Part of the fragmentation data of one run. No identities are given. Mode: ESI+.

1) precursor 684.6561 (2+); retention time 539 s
105.070;39
117.070;23
131.085;32
382.386;24
383.389;19
384.325;78
385.328;100
401.351;17
402.353;27
648.635;19

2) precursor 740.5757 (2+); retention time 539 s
59.060;6
60.056;100
645.625;6
740.574;13

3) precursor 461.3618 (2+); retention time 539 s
68.131;17
73.028;17
89.059;100
133.086;49
165.757;15
172.037;20
174.417;15
177.112;35
412.786;18
744.065;17

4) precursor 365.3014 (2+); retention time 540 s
185.042;43
203.052;100
365.303;5

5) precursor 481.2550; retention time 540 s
53.997;11
72.800;14
86.223;14
120.191;14
174.546;16
176.436;14
208.700;16
315.486;16
481.257;100

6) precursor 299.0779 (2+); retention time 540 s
283.047;11
285.027;21
301.059;100

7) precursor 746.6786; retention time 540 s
89.040;16
105.070;19
131.086;16
144.861;18
240.036;16
286.271;17
339.872;18
356.384;19
384.325;100
401.351;75

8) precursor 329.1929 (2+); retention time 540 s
98.984;100
137.058;9
144.187;6
164.920;16
165.402;6
174.992;9
197.078;9
215.416;8
255.118;10
266.293;6

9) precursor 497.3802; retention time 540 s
54.007;54
57.081;69
114.843;78
120.867;100
497.384;98

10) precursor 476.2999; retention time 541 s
137.009;9
153.003;24
155.018;19
171.014;100
263.128;12
279.122;10
297.132;12
299.149;88
315.145;11
459.273;93

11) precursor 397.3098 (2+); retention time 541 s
61.212;27
77.914;28
79.584;31
137.131;33
141.544;32
164.083;31
227.552;36
379.313;56
397.314;100
416.547;38

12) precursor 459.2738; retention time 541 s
57.972;16
58.022;16
164.921;28
171.014;100
173.010;34
249.200;21
299.146;27
433.856;21

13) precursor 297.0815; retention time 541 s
73.047;12
91.057;14
225.042;11
265.017;7
266.998;18
281.050;55
283.030;100

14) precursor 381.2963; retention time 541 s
100.112;18
101.060;20
111.044;25
129.054;11
178.028;10
275.253;11
304.317;10
351.379;11
381.294;100

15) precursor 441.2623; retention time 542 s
153.003;25
155.019;24
171.014;100
263.128;10
279.123;4
297.133;5
299.149;21

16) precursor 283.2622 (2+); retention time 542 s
57.070;5
69.070;5
83.085;6
95.085;4
97.101;4
164.920;4
268.996;4
285.027;25
301.058;100

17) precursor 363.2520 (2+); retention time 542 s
57.070;80
149.023;100

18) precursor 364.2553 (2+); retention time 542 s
57.070;100
58.073;28
94.275;4
119.800;5
138.710;4
148.635;4
149.023;96
150.026;54
174.511;4
389.370;4

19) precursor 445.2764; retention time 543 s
60.056;100
157.106;42
223.186;39
271.911;44

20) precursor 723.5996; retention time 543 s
76.068;1
85.101;1
91.998;2
114.041;1
134.960;1
255.877;1
286.919;1
411.349;1
590.734;1
723.599;100

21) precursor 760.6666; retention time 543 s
59.060;6
60.056;100

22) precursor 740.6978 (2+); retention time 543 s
60.056;100
67.588;10
77.269;8
189.029;10
223.297;8
226.326;10
285.138;10
484.391;11
533.147;11
619.612;12

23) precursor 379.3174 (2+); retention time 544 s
57.070;10
64.206;4
71.086;4
89.702;4
90.835;4
120.804;4
142.578;4
149.023;5
308.150;5
379.318;100

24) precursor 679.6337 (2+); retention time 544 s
100.112;82
102.853;10
117.138;27
129.443;9
267.078;11
364.356;30
380.354;11
381.382;75
397.379;100
661.619;65

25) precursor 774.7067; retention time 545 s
74.096;100
82.867;6
91.992;11
92.101;6
115.933;5
154.059;6
213.819;7
383.127;7

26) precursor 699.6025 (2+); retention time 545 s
105.070;100
117.070;15
122.096;28
131.085;17
355.300;13
384.324;76
400.319;43
401.350;19
417.346;47
681.589;15

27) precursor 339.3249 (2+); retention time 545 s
57.070;100
69.070;39
71.085;51
83.085;47
85.101;35
95.085;32
97.101;52
121.101;32
135.117;44
247.241;48

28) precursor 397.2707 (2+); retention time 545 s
52.822;72
61.852;74
63.104;72
66.313;69
77.239;72
85.644;69
94.367;81
201.762;90
215.419;100
322.908;95

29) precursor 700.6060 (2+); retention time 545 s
105.070;100
106.073;17
122.096;23
131.085;22
384.325;35
385.328;43
400.322;21
401.323;32
402.355;23
418.348;42

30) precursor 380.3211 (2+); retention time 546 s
65.411;6
67.672;6
74.984;6
85.663;8
86.474;6
101.296;9
103.241;7
116.299;8
277.252;8
380.320;100

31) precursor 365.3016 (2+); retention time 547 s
185.042;44
203.052;100
365.303;5

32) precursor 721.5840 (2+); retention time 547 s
148.890;11
183.141;11
183.443;11
184.073;32
214.950;10
532.289;11
567.863;11
592.030;10
698.362;10
721.582;100

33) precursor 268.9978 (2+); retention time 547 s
62.982;5
104.992;100
186.995;7

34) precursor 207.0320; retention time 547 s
60.056;100
61.556;63
64.977;88
77.553;72
83.816;72
104.377;82
106.782;78
170.507;84

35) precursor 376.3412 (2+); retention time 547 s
57.070;54
71.085;62
95.085;59
97.101;67
209.845;45
215.850;42
341.302;100
355.982;52
356.366;41
362.138;44

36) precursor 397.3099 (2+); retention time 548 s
58.236;71
74.621;82
79.827;76
88.958;96
90.594;90
91.081;75
97.619;100
117.303;77
135.741;88
141.237;77

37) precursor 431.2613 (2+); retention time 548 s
68.207;9
74.999;9
89.059;12
98.984;100
134.781;8
174.527;9
208.951;10
229.929;9
231.627;8
252.364;8

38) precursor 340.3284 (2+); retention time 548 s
57.070;100
69.070;52
71.085;54
85.101;45
97.101;42
136.120;44
164.151;40
164.920;44
248.245;50
266.254;37

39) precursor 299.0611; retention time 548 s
53.896;5
73.047;11
80.948;6
91.057;12
164.921;9
227.042;6
268.996;18
283.048;52
285.028;100
299.061;41

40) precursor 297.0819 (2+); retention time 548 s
281.050;11
283.030;21
299.061;100

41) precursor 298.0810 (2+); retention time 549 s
282.050;10
284.030;21
300.061;100

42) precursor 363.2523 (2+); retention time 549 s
57.070;91
149.023;100

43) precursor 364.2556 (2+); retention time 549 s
57.070;100
58.073;20
94.642;4
149.023;86
150.026;38
203.054;5
208.621;4
225.139;4
307.835;5

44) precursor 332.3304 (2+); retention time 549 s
58.065;10
81.741;4
91.054;48
155.019;5
171.014;17
172.014;9
223.565;4
240.114;6
240.268;27
332.330;100

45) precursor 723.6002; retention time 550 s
76.026;2
142.910;2
517.392;2
554.500;2
688.717;2
723.599;100

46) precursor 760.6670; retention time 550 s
59.061;7
60.056;100

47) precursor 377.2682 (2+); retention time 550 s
57.070;80
71.085;44
149.023;100

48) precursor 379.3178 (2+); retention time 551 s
71.085;6
71.985;5
73.430;5
95.003;5
109.818;5
149.406;6
150.249;6
158.030;5
361.804;6
379.317;100

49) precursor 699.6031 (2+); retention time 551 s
105.070;99
117.069;12
122.096;30
131.085;20
384.325;100
400.319;61
401.353;30
417.346;45
572.960;12
681.591;18

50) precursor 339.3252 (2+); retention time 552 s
57.070;100
69.070;45
71.085;65
83.085;56
95.085;61
97.101;50
135.117;66
149.132;44
247.242;96
265.252;53

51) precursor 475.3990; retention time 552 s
88.963;41
92.925;40
171.013;100
172.994;53

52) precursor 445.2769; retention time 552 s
55.027;58
60.056;61
82.003;66
92.120;70
173.198;99
206.240;74
298.743;92
351.818;85
403.711;83
445.275;100

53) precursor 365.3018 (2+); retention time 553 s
185.042;42
203.052;100

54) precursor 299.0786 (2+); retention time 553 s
268.996;5
283.049;11
285.027;18
301.059;100

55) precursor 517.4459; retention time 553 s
76.679;90
81.298;78
146.078;100
215.502;97

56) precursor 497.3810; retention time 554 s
88.984;34
121.133;41
483.272;46
497.377;100

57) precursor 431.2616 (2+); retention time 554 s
75.000;6
78.847;5
82.924;5
98.984;100
123.042;8
146.880;6
166.570;7
208.954;10
325.178;7
371.158;7

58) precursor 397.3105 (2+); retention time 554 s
80.947;25
82.967;19
96.846;19
156.379;20
209.078;21
212.277;20
342.081;20
349.610;25
379.316;27
397.311;100

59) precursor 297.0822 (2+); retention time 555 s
281.050;9
283.030;21
299.061;100

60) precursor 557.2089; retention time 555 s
57.070;100
64.982;65
71.086;78
89.071;70
95.086;71
156.975;77
173.191;75
355.121;77
410.992;98
518.653;83

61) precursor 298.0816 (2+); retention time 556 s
282.050;11
284.030;20
300.061;100

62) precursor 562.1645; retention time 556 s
55.891;77
119.148;86
250.922;100
359.011;98

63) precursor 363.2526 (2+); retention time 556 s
57.070;88
149.023;100

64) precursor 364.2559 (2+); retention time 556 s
57.070;100
58.073;24
72.048;5
79.999;6
109.116;5
114.561;6
149.023;91
150.026;61
164.920;6
277.409;6

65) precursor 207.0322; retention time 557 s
60.056;100
64.978;35
95.085;43
147.117;35
161.209;35
191.099;36
207.032;79

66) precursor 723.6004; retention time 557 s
50.932;2
121.005;4
142.062;3
215.865;3
223.874;4
459.315;3
660.374;3
692.883;4
723.599;100

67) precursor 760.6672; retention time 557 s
59.060;7
60.056;100
112.919;5
184.074;5
207.077;5
242.883;4
297.759;4
405.667;5
466.667;5

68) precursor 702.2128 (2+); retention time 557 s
105.070;29
117.069;15
131.085;22
145.101;9
355.068;14
355.298;17
384.325;100
385.328;35
401.351;46
402.355;17

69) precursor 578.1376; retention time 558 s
91.997;92
133.085;100
374.705;100
483.319;97

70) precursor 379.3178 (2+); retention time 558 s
57.070;25
75.112;21
76.199;20
109.101;20
160.726;19
191.502;20
229.235;19
275.642;24
278.316;20
379.318;100

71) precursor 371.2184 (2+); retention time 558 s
57.070;29
73.047;79
91.057;92
129.054;70
147.065;37
268.264;36
285.009;82
326.330;42
355.071;31
371.217;100

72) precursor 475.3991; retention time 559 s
50.846;31
52.014;24
54.812;24
60.588;28
70.606;26
89.031;31
97.151;28
125.325;29
171.013;100

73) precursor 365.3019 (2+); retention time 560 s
185.042;43
203.052;100

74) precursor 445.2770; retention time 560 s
69.889;54
91.058;70
104.992;99
120.120;63
121.144;73
197.077;57
236.759;63
356.194;63
359.027;100
372.283;63

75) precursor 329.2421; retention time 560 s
98.984;100
123.041;14
123.985;8
137.057;10
164.920;12
174.992;8
181.083;10
197.077;12
255.119;13
329.242;53

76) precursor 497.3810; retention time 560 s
55.593;20
55.714;23
72.625;18
113.681;22
121.696;20
131.374;24
140.475;22
144.806;22
375.317;29
497.380;100

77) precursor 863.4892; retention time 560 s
91.997;31
283.018;45
294.856;22
410.261;23
593.574;23
594.206;22
603.458;100
698.147;26
729.238;23
789.109;24

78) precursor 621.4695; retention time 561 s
54.982;8
219.265;9
281.172;18
372.052;12
477.919;13
621.465;100

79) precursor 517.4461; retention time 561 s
161.067;69
171.014;100
173.846;81
277.087;75
277.909;78
493.912;79

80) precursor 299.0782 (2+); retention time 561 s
268.996;5
283.048;9
285.027;20
301.059;100

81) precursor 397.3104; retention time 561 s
138.113;34
159.193;39
176.050;45
265.172;34
359.754;38
397.312;100

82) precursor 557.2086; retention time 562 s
57.070;100
60.056;46
71.086;61
85.101;63
95.085;83
102.977;44
109.101;71
123.041;39
183.173;41
235.082;40

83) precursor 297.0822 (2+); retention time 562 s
281.050;10
283.030;20
299.061;100

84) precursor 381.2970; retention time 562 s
209.077;7
300.341;6
381.294;100

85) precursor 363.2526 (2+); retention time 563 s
57.070;93
149.023;100

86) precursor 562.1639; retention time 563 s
91.027;78
150.078;83
161.863;100
167.142;76
178.792;82
198.893;80
257.178;91

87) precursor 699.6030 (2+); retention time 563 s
105.070;100
158.149;19
174.461;21
204.860;20
384.326;95
400.320;48
401.351;24
417.345;41
433.292;20
483.846;20

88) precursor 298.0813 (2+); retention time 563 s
282.051;10
284.030;19
300.061;100

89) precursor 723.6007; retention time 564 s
59.055;2
184.073;4
584.003;4
723.599;100

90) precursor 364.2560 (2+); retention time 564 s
57.070;100
58.073;19
91.997;5
121.767;5
149.023;85
150.027;55
164.920;8
174.105;5
215.410;6
215.447;6

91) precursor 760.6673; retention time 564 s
60.056;100
78.038;5
184.073;6
213.949;5
599.794;6
743.687;7

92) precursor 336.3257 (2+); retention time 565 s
69.070;38
81.070;65
83.085;58
95.085;74
97.101;56
109.101;65
123.117;30
301.288;37
319.299;100
336.326;48

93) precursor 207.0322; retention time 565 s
60.056;100
64.977;66
113.018;50
207.032;85

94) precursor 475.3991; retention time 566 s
88.963;17
91.998;24
121.111;17
167.088;19
171.014;100
322.859;19
355.761;20
403.120;19

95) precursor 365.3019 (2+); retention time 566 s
185.042;43
203.052;100

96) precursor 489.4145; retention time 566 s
88.932;78
121.096;94
123.940;84
193.956;91
204.935;82
338.041;78
429.379;100

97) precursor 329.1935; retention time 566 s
98.984;100
123.041;12
137.057;8
164.921;14
174.992;9
183.063;12
197.078;12
214.920;7
255.121;14
284.333;8

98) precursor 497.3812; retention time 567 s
60.639;34
72.304;34
72.310;34
87.586;33
95.378;35
113.800;34
166.690;31
404.641;37
407.040;37
497.378;100

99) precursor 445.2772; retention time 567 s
54.389;62
65.026;79
65.178;77
65.714;67
78.287;73
100.466;94
104.374;83
132.305;78
182.621;86
246.140;100

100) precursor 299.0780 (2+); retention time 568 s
283.048;8
285.027;20
301.059;100

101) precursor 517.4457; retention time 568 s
89.086;80
235.756;81
271.767;92
277.840;79
282.690;91
306.056;94
365.047;92
390.147;100

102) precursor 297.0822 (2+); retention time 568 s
281.050;10
283.030;19
299.061;100

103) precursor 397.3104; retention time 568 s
62.982;24
68.024;25
89.052;21
160.061;23
226.813;24
397.311;100

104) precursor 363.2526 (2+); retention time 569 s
57.070;84
149.023;100

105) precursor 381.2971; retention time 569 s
51.049;5
53.052;5
100.854;6
214.986;7
233.295;7
270.721;6
315.122;7
381.294;100

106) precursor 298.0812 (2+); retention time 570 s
282.051;11
284.030;18
300.061;100

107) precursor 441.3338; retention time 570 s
72.038;4
98.134;3
171.014;18
171.029;3
249.003;4
397.261;4
424.297;5
441.334;100

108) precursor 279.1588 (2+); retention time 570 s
57.070;5
71.085;5
149.023;100
167.034;4

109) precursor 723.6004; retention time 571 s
57.900;4
62.931;4
92.121;4
184.073;10
185.100;4
234.205;4
303.777;5
603.557;4
651.346;5
723.598;100

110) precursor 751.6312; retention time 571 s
78.026;8
90.100;9
224.792;10
271.956;12
389.732;10
446.542;11
751.627;100

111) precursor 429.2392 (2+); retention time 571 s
74.999;14
98.984;100
103.362;12
112.642;13
143.736;14
145.376;15
176.960;14
215.221;16
238.194;17
371.162;30

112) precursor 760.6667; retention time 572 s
59.061;9
60.056;100
78.015;7
121.922;8
173.996;7
181.163;8
184.074;19
260.915;8
455.311;8
566.085;9

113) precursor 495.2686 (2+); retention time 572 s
62.982;5
104.992;4
171.004;4
189.016;8
301.140;26
375.361;5
413.265;100

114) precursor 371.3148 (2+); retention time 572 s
55.054;9
57.070;27
71.086;23
83.049;7
101.059;59
111.044;69
129.054;100
147.065;53
268.263;7
326.332;4

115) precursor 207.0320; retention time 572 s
60.056;100
152.994;38
161.131;35
165.092;44
207.032;79

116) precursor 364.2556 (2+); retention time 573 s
57.070;100
58.073;22
89.124;5
104.992;5
110.058;5
149.023;100
150.026;48
152.080;5
264.281;6
355.158;6

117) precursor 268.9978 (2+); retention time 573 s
62.982;5
104.992;100
186.996;6

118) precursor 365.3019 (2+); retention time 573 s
185.042;40
203.052;100

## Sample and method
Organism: Homo sapiens
Mass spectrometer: Thermo Q Exactive Orbitrap
Treatment: 13C3 serine tracer
Strain: A549
Material: lung cancer cells
Time: 24 hours
Method: reversed phase C18, positive mode
Genotype: wild type
Data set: Compare lipid homeostasis in two distinct non-small cell lung cancer cell lines
